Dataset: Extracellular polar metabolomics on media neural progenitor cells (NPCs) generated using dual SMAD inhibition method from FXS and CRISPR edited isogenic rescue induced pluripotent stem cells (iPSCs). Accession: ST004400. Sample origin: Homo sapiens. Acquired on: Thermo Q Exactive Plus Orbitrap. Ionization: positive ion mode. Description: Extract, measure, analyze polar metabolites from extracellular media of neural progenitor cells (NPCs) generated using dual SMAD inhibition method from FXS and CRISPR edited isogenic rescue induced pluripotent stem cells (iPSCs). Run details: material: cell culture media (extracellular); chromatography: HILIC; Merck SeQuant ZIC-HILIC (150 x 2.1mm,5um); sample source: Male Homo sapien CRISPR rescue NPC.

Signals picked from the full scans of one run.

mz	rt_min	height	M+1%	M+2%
341.185	6.84	2.0e5	-	-
182.092	6.84	2.0e5	-	-
166.134	6.84	1.9e5	-	-
294.202	6.84	1.8e5	-	-
201.087	6.84	1.7e5	-	-
135.092	6.84	1.7e5	-	-
220.040	6.84	1.4e5	-	-
274.107	6.84	1.4e5	-	-
162.090	6.84	1.3e5	-	-
216.123	6.84	1.3e5	-	-
168.149	6.84	1.2e5	-	-
170.064	6.84	1.2e5	-	-
161.128	6.84	1.1e5	-	-
178.086	6.84	1.1e5	-	-
158.165	6.84	1.0e5	-	-
83.050	6.84	9.7e4	-	-
437.132	6.84	9.2e4	-	-
127.058	6.84	8.7e4	-	-
202.155	6.84	8.6e4	-	-
170.092	6.84	8.5e4	-	-
122.096	6.84	7.7e4	-	-
208.144	6.86	2.6e5	-	-
290.102	6.86	2.0e5	-	-
256.069	6.86	1.7e5	-	-
111.044	6.86	1.7e5	-	-
260.058	6.86	1.5e5	-	-
252.191	6.86	9.5e4	-	-
207.149	6.86	9.2e4	-	-
171.076	6.86	7.9e4	-	-
149.107	6.86	6.8e4	-	-
288.202	6.88	3.3e5	-	-
118.123	6.88	2.4e5	-	-
133.097	6.88	2.2e5	-	-
130.050	6.88	1.8e5	-	-
277.082	6.88	1.4e5	-	-
122.076	6.88	1.2e5	-	-
239.160	6.88	1.2e5	-	-
333.168	6.88	9.3e4	-	-
117.139	6.88	8.9e4	-	-
342.216	6.88	7.0e4	-	-
261.054	6.88	6.1e4	-	-
99.092	6.91	3.0e5	-	-
255.100	6.91	2.6e5	-	-
246.112	6.91	2.5e5	-	-
191.186	6.91	2.1e5	-	-
360.179	6.91	1.5e5	-	-
131.081	6.91	1.1e5	-	-
253.147	6.91	1.0e5	-	-
223.144	6.91	9.4e4	-	-
262.077	6.91	7.9e4	-	-
150.112	6.93	7.2e4	-	-
264.191	6.96	1.2e5	-	-
141.051	6.96	1.1e5	-	-
108.045	6.96	6.9e4	-	-
179.154	6.98	4.8e5	-	-
184.144	6.98	1.4e5	-	-
156.149	6.98	1.4e5	-	-
215.223	6.98	1.2e5	-	-
200.058	6.98	1.1e5	-	-
124.040	6.98	9.8e4	-	-
251.096	6.98	7.1e4	-	-
368.424	6.98	6.9e4	-	-
97.992	7.00	3.6e5	-	-
110.060	7.00	2.8e5	-	-
164.067	7.00	2.5e5	-	-
122.077	7.00	1.3e5	-	-
284.163	7.00	1.1e5	-	-
160.181	7.00	8.4e4	-	-
300.201	7.00	8.4e4	-	-
82.014	7.00	6.8e4	-	-
127.106	7.03	1.4e5	-	-
138.055	7.03	1.2e5	-	-
185.128	7.03	1.1e5	-	-
192.138	7.03	9.1e4	-	-
162.076	7.03	8.7e4	-	-
188.091	7.03	7.1e4	-	-
344.227	7.05	7.2e4	-	-
174.103	7.05	6.9e4	-	-
128.118	7.07	5.2e5	-	-
162.091	7.07	3.4e5	-	-
230.140	7.07	1.8e5	-	-
206.129	7.07	1.2e5	-	-
239.248	7.07	1.2e5	-	-
147.149	7.07	1.0e5	-	-
208.133	7.07	1.0e5	-	-
128.143	7.07	7.9e4	-	-
96.064	7.07	7.8e4	-	-
130.134	7.07	7.3e4	-	-
143.039	7.07	7.2e4	-	-
114.128	7.07	6.7e4	-	-
89.108	7.10	4.5e5	-	-
103.039	7.10	4.4e5	-	-
85.076	7.10	3.9e5	-	-
142.097	7.10	2.7e5	-	-
159.149	7.10	2.4e5	-	-
222.112	7.10	1.8e5	-	-
163.122	7.10	1.5e5	-	-
151.097	7.10	1.3e5	-	-
193.133	7.10	1.1e5	-	-
116.143	7.10	9.5e4	-	-
